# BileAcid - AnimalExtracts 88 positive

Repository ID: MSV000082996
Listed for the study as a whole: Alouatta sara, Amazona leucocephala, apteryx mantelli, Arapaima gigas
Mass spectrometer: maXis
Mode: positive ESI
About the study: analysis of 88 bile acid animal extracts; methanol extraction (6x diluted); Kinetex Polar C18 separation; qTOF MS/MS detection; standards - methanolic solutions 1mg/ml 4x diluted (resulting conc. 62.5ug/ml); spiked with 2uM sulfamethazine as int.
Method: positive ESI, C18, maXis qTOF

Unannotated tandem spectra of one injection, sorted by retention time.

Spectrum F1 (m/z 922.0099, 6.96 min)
- trace: 252.032	355.271
- minor: 184.075	789.997
- dominant: 922.011

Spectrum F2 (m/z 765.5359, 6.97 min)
- trace: 133.007	133.086	134.091	191.183	463.201	622.018	640.524
- minor: 184.072
- dominant: 765.534

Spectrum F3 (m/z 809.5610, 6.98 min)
- trace: 140.058	157.109	183.111	186.077	196.867	309.258	325.149	629.473	691.383	746.412	806.622
- minor: 806.432
- dominant: 184.073	809.558

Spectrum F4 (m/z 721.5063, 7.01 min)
- trace: 184.074	718.458
- dominant: 721.507

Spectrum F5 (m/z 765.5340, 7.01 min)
- trace: 157.088	164.932	177.110	181.127	185.074	309.033	379.870	539.870	633.462	695.980
- minor: 184.075
- dominant: 765.535

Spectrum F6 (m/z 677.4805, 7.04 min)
- trace: 185.073
- minor: 184.073
- dominant: 677.480

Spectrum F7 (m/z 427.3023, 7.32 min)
- minor: 95.088	158.147	166.916	184.074	303.102	324.324
- major: 425.288
- dominant: 427.302

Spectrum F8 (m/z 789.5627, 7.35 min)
- trace: 169.082	171.129	222.882	351.121	359.304
- minor: 249.172	437.191	452.223
- major: 357.285
- dominant: 184.074	789.566

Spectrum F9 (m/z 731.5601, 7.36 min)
- minor: 161.130	163.148	184.074	189.163	201.165	215.178	248.176	260.065	275.206	376.318
- major: 247.165	339.268	358.284
- dominant: 357.281

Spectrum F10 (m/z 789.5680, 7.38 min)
- minor: 210.189	359.295	415.277	435.385	647.471
- major: 789.570
- dominant: 184.074

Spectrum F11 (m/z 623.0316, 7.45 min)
- minor: 289.943	331.954	351.961	413.977	415.973	457.984	541.010
- major: 393.971	455.987	475.995	477.989	558.017
- dominant: 540.007	623.032

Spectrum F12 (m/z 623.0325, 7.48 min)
- minor: 289.941	331.952	351.961	413.977	457.982	541.009
- major: 393.971	415.972	455.987	475.994	477.989	558.015
- dominant: 540.006	623.032

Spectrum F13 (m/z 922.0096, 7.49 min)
- trace: 213.080	301.142	499.306	790.016
- minor: 184.073
- dominant: 922.007

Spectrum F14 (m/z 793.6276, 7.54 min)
- minor: 178.121	192.137	206.152	222.179	236.161	248.162	267.176	362.305	406.298
- major: 184.075	251.182	266.172
- dominant: 221.175	250.178

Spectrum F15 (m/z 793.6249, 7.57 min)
- trace: 121.032	159.103	193.102	592.394	790.526
- minor: 185.078	221.178	250.176
- dominant: 184.074

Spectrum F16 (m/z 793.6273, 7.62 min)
- minor: 164.104	178.121	184.073	192.135	206.151	220.165	222.178	236.162	248.162	362.300
- major: 251.180	266.173
- dominant: 221.175	250.178

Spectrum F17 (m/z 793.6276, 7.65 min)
- minor: 164.102	185.080	193.145	206.150	222.174	236.160	248.157	249.163	251.183	266.175	362.308
- major: 221.174	250.178
- dominant: 184.074

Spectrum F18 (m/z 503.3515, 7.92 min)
- minor: 107.083	260.119	261.121	278.125	289.155	299.143	315.179	318.159	391.228
- major: 259.114	289.122	335.165
- dominant: 277.122	317.154

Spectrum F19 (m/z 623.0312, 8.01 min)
- minor: 289.944	331.953	351.961	353.955	413.977	415.971	541.008
- major: 393.971	455.987	475.993	477.989	558.016
- dominant: 540.006	623.032

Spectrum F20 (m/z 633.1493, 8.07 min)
- minor: 167.055	225.057	270.975	287.005	288.001	300.061	301.052	302.060	307.008	356.061	361.023	373.089
- major: 357.068
- dominant: 633.148

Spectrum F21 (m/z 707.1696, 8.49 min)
- minor: 184.075	223.063	225.045	285.013	299.063	300.062	301.060	305.019	355.068	356.070	358.068	359.029	431.086
- dominant: 707.170

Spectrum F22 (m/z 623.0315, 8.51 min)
- minor: 289.943	331.953	351.961	413.976	415.974	457.984	541.010
- major: 393.971	455.988	475.995	477.990	558.018
- dominant: 540.006	623.033

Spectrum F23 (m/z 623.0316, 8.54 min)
- minor: 289.944	331.953	351.961	413.977	415.973	457.982	541.009
- major: 393.971	455.986	475.994	477.989	558.017
- dominant: 540.006	623.031

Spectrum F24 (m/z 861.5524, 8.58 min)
- minor: 149.060	163.114	219.176	267.123	563.231	581.237	583.367	675.349
- major: 416.177	472.242	528.301
- dominant: 415.174	471.237	527.303

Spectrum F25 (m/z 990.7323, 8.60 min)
- trace: 278.131	333.184	488.355	510.344
- minor: 277.122	377.235	432.296	487.357
- major: 320.172	376.234	431.294	509.339
- dominant: 319.169	375.232

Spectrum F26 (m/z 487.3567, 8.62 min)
- minor: 183.084	257.164	259.112	276.076	278.127	367.266	485.339
- major: 319.170
- dominant: 277.123

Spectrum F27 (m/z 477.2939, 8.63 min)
- trace: 105.069	213.051	327.113	364.168	366.171	383.169	393.249
- minor: 147.115	254.047	271.053	310.106	365.162
- major: 309.105
- dominant: 253.044

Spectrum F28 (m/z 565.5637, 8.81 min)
- minor: 133.069	149.057	225.105	281.293	284.299	299.298	309.324	311.320	328.339	563.369
- major: 283.285	327.337
- dominant: 282.278	310.310

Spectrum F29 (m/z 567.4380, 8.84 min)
- minor: 135.082	269.281	281.294	299.306	312.327	312.354	330.096	564.378	564.598
- major: 283.283	311.316
- dominant: 282.280	310.314	567.438

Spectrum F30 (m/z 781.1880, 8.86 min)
- minor: 167.054	223.064	225.044	227.042	299.062	300.063	358.067	360.031
- major: 184.075	301.061	355.068	356.073	357.067
- dominant: 781.189

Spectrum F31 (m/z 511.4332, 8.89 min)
- trace: 191.038	277.074	289.204	385.389	444.855
- minor: 254.252	256.272	283.270	463.803
- dominant: 511.433

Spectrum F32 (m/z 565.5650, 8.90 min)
- minor: 111.119	173.112	283.289	284.296	299.308	309.326	311.320	312.314	327.331	328.337	565.568
- major: 281.303
- dominant: 282.280	310.313

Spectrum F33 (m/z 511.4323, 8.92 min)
- minor: 165.038	193.195	254.248	256.266	257.275	283.261
- dominant: 511.431

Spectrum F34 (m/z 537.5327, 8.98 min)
- trace: 123.117	254.027
- minor: 252.268	256.260	264.276	281.291	284.288	296.925	311.286	365.164	499.281
- major: 283.282	299.306
- dominant: 282.280

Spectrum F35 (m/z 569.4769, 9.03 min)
- minor: 121.103	190.896	231.150	281.300	282.279	285.299	310.320	312.312	328.346	527.963	540.030
- major: 283.281	311.322
- dominant: 569.476

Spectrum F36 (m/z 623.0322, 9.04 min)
- minor: 289.944	331.953	351.961	413.977	415.973	457.983	541.009
- major: 393.971	455.988	475.994	477.990	558.018
- dominant: 540.006	623.032

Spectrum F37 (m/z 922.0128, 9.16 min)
- trace: 121.966	192.906	307.162	389.256	789.991
- dominant: 922.011

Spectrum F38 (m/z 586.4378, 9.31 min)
- trace: 455.992
- minor: 302.249	343.218	363.184	419.259	476.312	531.379	558.019	586.433
- major: 362.189	418.249	475.315	530.377
- dominant: 474.313

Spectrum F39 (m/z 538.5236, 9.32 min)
- trace: 253.277
- minor: 167.056	236.236	252.270	253.043	256.259	281.298	284.292	299.311	520.522
- major: 265.274	283.282
- dominant: 264.268	282.281

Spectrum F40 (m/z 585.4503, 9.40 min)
- trace: 385.938
- minor: 282.282	294.276	371.965	393.959	418.268	455.994	474.313	476.003	559.017
- major: 558.017	583.431	583.492
- dominant: 585.450

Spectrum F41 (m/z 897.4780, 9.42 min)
- minor: 107.052	149.061	205.122	471.232	565.230
- major: 163.113	219.174	415.177	564.231	620.291	675.356	676.350
- dominant: 563.227	619.291

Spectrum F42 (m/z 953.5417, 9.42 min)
- minor: 471.234	711.279	733.410
- major: 149.059	163.110	415.176	564.232	619.290	620.297	675.353	676.353	731.418	732.417
- dominant: 563.230

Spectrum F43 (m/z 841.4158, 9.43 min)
- minor: 107.047	205.133	219.099	219.173	267.126	415.177	675.354	676.359
- major: 149.062	163.111	564.233	619.288	620.285
- dominant: 563.226

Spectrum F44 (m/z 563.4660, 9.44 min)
- minor: 191.106	219.175	238.116	247.169	281.292	327.334	517.457	545.455
- major: 210.121	237.111	265.181	282.278	310.311
- dominant: 209.117

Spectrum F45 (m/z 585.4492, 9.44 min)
- trace: 130.162	165.094	217.084	282.282	333.168	413.993
- minor: 280.260	331.957	485.367	511.373	559.021	583.482
- major: 558.015
- dominant: 585.449

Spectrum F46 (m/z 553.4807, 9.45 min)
- trace: 133.101	175.099	189.168	215.089	242.084	281.306	313.307
- minor: 282.279	296.259	551.625
- major: 550.622
- dominant: 553.479

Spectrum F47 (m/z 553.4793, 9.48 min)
- trace: 165.051	269.311	277.255	298.283	310.966	404.929	551.354
- minor: 551.471	551.639
- major: 550.625
- dominant: 553.478

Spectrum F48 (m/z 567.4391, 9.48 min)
- minor: 123.081	177.126	309.326	312.314	327.337	565.323	565.573
- major: 281.297	283.284	299.306	311.314	567.436
- dominant: 282.279	310.312

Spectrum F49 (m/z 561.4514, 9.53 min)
- minor: 153.052	181.047	189.126	191.105	210.120	219.104	231.137	291.161	310.309	559.519	561.454
- major: 207.102
- dominant: 209.117	237.112

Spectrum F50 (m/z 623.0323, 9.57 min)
- minor: 289.944	331.954	351.960	413.977	415.972	457.984	541.009
- major: 393.971	455.988	475.994	477.990	558.017
- dominant: 540.006	623.033

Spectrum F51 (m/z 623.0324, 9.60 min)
- minor: 289.943	331.954	351.960	353.955	413.976	415.973	541.008
- major: 393.971	455.987	475.993	477.989	558.017
- dominant: 540.006	623.032

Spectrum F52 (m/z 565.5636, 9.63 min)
- minor: 108.092	133.087	195.118	209.117	281.297	283.288	300.304	309.333	563.374
- major: 299.301	311.310	327.336
- dominant: 282.278	310.309

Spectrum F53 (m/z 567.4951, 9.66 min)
- trace: 97.064	111.082	151.105	281.301	283.280	309.329	311.316	327.336	549.349	565.558
- minor: 299.305
- major: 282.278	310.309
- dominant: 567.494

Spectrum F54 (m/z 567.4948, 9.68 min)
- trace: 165.052	196.125	210.118	281.299	283.286	299.309	309.326	311.314	328.329	564.370
- minor: 327.339
- major: 282.279	310.311
- dominant: 567.496

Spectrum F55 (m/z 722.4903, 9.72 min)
- minor: 497.273	553.335	609.396	665.461
- major: 439.203	496.269	552.331	608.393	663.453	664.455	685.435
- dominant: 495.265	551.328	607.391

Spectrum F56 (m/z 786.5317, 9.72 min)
- trace: 609.398
- minor: 123.093	125.084	439.203	496.270	552.330	553.336	664.457
- major: 495.264	607.391	608.394	663.452
- dominant: 124.087	551.329

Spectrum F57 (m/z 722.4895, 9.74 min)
- minor: 497.271	553.334	609.398	665.458
- major: 439.202	496.268	552.331	608.394	663.452	664.457	685.435
- dominant: 495.265	551.328	607.390

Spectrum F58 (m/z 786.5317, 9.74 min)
- trace: 553.334	609.392
- minor: 123.091	125.085	439.202	664.458
- major: 495.265	496.268	552.331	607.391	608.396	663.454
- dominant: 124.087	551.328

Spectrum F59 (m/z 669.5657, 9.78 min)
- trace: 195.103	551.322	552.326	583.424	666.464	667.576
- minor: 282.276	283.267	440.205	496.256	497.268	498.275	554.335
- dominant: 669.565

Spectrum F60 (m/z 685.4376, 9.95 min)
- trace: 137.126	385.193
- minor: 133.974	282.279
- dominant: 683.577	685.437

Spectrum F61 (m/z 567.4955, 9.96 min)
- trace: 300.311	456.207	564.381
- minor: 281.294	284.266	309.320	312.323	327.335
- major: 283.280	299.303	311.311	567.501
- dominant: 282.281	310.311

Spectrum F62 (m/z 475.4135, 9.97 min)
- trace: 125.049	147.081	150.067	307.117	473.382
- minor: 108.049	121.065	148.081	164.115	205.125
- major: 149.061	163.115
- dominant: 107.050

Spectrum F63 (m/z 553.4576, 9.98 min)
- minor: 183.171	282.282	283.275	284.297	296.258	298.345	473.349	534.557	551.336	551.621
- major: 550.627
- dominant: 553.463

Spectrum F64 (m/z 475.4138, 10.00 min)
- trace: 122.070	363.169	473.324
- minor: 121.066	147.084	150.063	164.115	205.120
- major: 149.061	163.111
- dominant: 107.050

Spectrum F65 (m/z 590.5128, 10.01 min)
- minor: 108.055	121.064	150.065	164.116	167.071	168.078	205.126	206.126	219.174	310.313	419.338
- major: 163.113
- dominant: 107.050	149.060

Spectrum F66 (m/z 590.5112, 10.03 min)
- minor: 108.054	150.061	164.115	220.177	327.338	419.348	587.544
- major: 163.112	167.071	205.123	219.173	310.307
- dominant: 107.049	149.059

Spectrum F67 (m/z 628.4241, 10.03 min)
- minor: 265.069	588.406	589.401	625.040
- major: 267.082	311.085	530.325	573.371	574.373	585.383	587.388
- dominant: 572.369	625.537	626.542

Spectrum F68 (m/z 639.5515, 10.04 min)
- trace: 123.112	133.103	225.030	637.534
- minor: 283.263
- dominant: 639.555

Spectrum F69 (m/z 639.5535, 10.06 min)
- trace: 134.064	154.056	178.027	283.265	291.013	311.290	457.339
- minor: 637.540
- dominant: 639.554

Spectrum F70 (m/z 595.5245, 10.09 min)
- trace: 328.310	387.983	427.212	593.510
- minor: 264.270	311.301	327.338	592.423
- major: 309.327	310.308
- dominant: 595.529

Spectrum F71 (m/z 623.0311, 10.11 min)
- minor: 289.944	331.954	351.956	353.952	415.973	541.006
- major: 393.971	413.976	455.987	475.995	477.990	558.016
- dominant: 540.008	623.031

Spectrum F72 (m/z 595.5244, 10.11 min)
- trace: 95.085	164.928	169.006	237.082	246.938	311.312
- minor: 310.315
- dominant: 595.528

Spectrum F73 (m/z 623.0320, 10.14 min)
- minor: 289.943	351.954	395.967	413.977	415.974	541.007
- major: 331.953	393.969	455.987	475.993	477.992	558.016
- dominant: 540.007	623.032

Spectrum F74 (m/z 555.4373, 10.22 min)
- minor: 112.054	135.975	143.022	223.060	236.013	267.124	283.279	297.305	552.636	553.392	553.505	553.631
- major: 552.508
- dominant: 555.438

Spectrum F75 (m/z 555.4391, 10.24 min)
- minor: 224.070	285.014	304.124	314.197	551.492	553.507
- major: 552.501
- dominant: 555.437

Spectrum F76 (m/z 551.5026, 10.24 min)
- trace: 132.988	133.984	175.107	235.093	246.985	247.059	282.277	437.184	491.268
- minor: 296.294
- dominant: 551.501

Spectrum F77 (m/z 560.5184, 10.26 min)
- minor: 184.885	216.923	309.170	333.189
- major: 557.434
- dominant: 560.524

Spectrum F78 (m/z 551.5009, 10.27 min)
- trace: 118.977	129.985	152.096	174.049	266.152	272.994	351.256	548.486	549.338
- dominant: 551.502

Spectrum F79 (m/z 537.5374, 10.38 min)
- trace: 254.251	256.267	354.821
- minor: 117.956	135.002	283.133	300.309	311.291	345.141	351.187
- major: 281.296	283.284	299.300
- dominant: 282.278

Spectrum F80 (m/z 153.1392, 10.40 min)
- minor: 96.082	98.083	125.111	135.067	151.130
- dominant: 153.138

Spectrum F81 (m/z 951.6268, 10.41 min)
- trace: 625.018	864.969
- minor: 318.161	373.217	374.217	375.226
- major: 317.151
- dominant: 951.627

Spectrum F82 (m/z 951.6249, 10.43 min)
- trace: 374.220	429.303	487.973	507.487	629.008
- minor: 317.152	318.158	373.215
- dominant: 951.625

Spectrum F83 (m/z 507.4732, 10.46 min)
- minor: 132.993	184.894	283.283	351.161	429.326
- major: 505.336
- dominant: 507.475

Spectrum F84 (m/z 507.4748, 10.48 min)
- minor: 133.975	158.969	218.982	239.034	505.340
- dominant: 507.474

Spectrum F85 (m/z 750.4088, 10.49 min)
- trace: 413.262	500.963	644.487	687.464	693.341	694.344	695.356	709.305	713.399	750.416
- major: 712.383
- dominant: 709.381	710.384	711.381

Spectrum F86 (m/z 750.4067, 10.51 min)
- trace: 224.069	236.158	285.991	311.130	693.347	695.358	696.349	708.860	713.387
- minor: 750.408
- major: 710.383	712.386
- dominant: 709.379	711.378

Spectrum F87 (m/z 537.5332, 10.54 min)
- minor: 256.269	266.958	274.808	283.153	284.276	300.324	311.292	381.792
- major: 281.303	283.279	299.308
- dominant: 282.281

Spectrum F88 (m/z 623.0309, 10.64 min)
- minor: 289.944	329.957	331.957	395.965	413.978	541.010
- major: 393.972	415.975	455.986	475.991	477.991	558.021
- dominant: 540.006	623.033

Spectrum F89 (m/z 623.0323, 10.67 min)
- minor: 290.928	331.958	351.960	413.979	415.972	541.011	621.424
- major: 393.968	455.988	475.996	477.988	558.017
- dominant: 540.006	623.032

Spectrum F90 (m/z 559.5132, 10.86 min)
- minor: 170.030	175.039	235.035	327.013
- dominant: 559.519

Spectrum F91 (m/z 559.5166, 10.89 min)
- minor: 126.964	181.082	422.965	557.448
- dominant: 559.515
